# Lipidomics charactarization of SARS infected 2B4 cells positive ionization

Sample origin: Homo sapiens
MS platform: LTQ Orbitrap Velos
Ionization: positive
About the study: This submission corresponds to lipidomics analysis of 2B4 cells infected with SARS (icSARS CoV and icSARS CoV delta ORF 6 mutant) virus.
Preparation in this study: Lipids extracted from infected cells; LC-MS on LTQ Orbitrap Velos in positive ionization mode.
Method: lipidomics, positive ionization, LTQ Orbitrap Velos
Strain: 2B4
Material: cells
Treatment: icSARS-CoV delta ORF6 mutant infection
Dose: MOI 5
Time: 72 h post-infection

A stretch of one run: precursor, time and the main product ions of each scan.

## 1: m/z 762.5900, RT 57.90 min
184.025 100
185.008 23
186.015 9
577.543 16
621.613 11

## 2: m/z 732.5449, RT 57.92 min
183.999 100
341.248 10
364.208 9
392.231 42
393.253 6
420.279 12
591.543 17
714.535 10

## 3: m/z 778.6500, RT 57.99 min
184.018 48
184.992 13
185.986 5
387.260 20
392.269 45
637.552 13
654.634 100
655.625 12
743.596 5
760.577 8

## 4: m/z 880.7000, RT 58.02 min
184.003 100
185.006 20
185.995 7
579.608 7
621.570 7
739.646 23
749.638 6
798.705 6
821.641 12
862.550 5
863.571 8
880.711 18

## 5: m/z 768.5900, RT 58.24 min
184.023 38
627.543 100
709.525 22

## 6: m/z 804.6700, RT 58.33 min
184.021 80
185.001 17
186.000 5
420.377 5
605.553 19
661.635 6
662.668 12
663.629 100
786.717 6

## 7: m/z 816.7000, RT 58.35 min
184.013 100
185.005 12
797.754 6
798.720 25

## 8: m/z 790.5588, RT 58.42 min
184.001 25
605.536 100
649.538 11

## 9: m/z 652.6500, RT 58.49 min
633.734 17
634.694 100
635.404 5

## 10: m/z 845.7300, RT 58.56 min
184.000 100
184.991 19
185.984 6
660.609 7
786.571 5
826.816 5
827.708 13

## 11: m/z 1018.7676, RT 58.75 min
225.192 14
627.513 17
676.716 19
697.501 14
709.620 19
765.471 12
882.579 34
907.637 19
933.619 43
934.439 21
954.012 19
984.055 14
1000.925 100
1010.672 26

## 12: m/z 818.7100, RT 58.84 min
184.020 100
184.988 26
186.014 12
633.595 23
759.566 11
800.726 22
